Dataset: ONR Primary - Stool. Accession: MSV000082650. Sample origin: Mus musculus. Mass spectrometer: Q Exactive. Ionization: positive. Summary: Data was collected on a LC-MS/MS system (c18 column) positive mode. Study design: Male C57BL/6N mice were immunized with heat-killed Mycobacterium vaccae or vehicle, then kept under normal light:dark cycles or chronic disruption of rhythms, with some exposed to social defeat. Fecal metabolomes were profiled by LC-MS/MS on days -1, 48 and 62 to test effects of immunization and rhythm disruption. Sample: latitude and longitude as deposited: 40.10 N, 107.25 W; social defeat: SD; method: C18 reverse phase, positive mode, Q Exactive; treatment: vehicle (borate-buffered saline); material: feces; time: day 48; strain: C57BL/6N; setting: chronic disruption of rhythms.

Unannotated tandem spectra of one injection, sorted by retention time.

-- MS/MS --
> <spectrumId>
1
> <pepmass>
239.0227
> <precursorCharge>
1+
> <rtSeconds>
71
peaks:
72.0810  68
78.0733  51
134.0970  70
196.1440  61
221.0120  112
239.0225  1000

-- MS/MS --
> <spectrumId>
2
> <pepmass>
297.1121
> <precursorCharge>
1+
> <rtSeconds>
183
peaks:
84.0810  188
149.0599  1000
150.0625  44
279.1008  66
297.1138  240

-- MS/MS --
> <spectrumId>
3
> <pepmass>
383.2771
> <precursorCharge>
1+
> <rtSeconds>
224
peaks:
147.0435  185
301.1546  380
305.2223  52
320.7630  48
383.2783  1000

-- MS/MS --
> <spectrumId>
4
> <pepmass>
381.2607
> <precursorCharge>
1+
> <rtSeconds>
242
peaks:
55.0551  38
72.0812  61
149.1328  106
337.2397  54
363.3040  62
379.6695  46
381.2625  1000

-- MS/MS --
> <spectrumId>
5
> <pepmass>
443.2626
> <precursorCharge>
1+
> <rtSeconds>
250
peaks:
81.0700  44
84.0809  42
91.9105  46
95.0856  94
109.1025  45
119.0856  56
120.8642  39
121.0056  39
123.0805  57
131.0865  41
135.1172  42
157.1016  48
159.1172  83
173.1320  54
187.1495  45
244.2137  62
358.1647  47
361.1620  43
435.7003  51
443.2613  1000

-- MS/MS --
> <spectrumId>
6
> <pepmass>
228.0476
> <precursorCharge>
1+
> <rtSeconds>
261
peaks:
81.0337  60
89.0058  30
97.1012  34
115.9812  32
119.0539  29
127.0390  65
157.1012  36
169.8910  32
182.0605  43
185.1327  36
228.0478  1000

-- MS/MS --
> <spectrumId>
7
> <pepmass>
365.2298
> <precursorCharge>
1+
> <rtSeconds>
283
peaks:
70.0653  22
72.0810  31
76.0602  25
81.0703  29
95.0855  41
146.9812  27
348.2932  42
365.2297  1000

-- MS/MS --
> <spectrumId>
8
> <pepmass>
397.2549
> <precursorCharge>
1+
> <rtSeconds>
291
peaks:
52.9635  49
81.0699  85
109.1011  117
119.0859  86
159.1174  77
173.1327  67
269.1894  82
271.2059  102
294.9863  73
352.7311  75
397.2563  1000

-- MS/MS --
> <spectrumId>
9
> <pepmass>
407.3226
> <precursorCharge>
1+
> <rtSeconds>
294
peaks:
84.0806  72
86.0196  66
91.9126  91
95.0854  149
109.1010  78
121.1017  107
141.0576  64
159.1169  152
165.0950  85
173.1328  110
185.1327  104
187.1481  101
206.9996  72
291.0646  76
329.1623  67
353.2461  102
407.3284  1000

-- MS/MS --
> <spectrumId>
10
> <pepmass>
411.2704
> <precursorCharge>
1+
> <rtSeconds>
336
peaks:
81.0702  70
161.1345  58
176.1448  59
411.2721  1000

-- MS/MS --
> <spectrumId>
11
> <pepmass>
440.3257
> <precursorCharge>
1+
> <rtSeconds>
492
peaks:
129.9880  19
158.0338  152
305.2812  91
373.6847  24
440.3265  1000

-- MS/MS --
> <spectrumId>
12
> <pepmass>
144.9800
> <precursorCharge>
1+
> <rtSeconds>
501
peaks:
62.9295  199
103.9556  145
121.9661  1000
144.9821  35

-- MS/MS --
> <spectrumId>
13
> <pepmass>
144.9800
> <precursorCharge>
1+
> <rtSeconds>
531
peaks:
62.9295  206
103.9556  141
121.9661  1000
144.9822  36

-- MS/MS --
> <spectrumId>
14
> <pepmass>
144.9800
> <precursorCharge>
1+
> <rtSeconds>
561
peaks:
62.9295  195
103.9556  138
121.9662  1000
144.9822  34

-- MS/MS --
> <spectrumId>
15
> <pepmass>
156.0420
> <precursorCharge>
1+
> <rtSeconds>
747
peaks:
57.0824  50
57.9514  46
60.0346  49
72.9374  516
74.0967  126
74.9377  90
90.9473  85
96.9374  72
113.9633  466
114.0782  58
114.9645  73
115.9641  98
130.0627  94
131.9742  317
132.9584  141
137.9645  71
142.9672  149
156.0422  1000
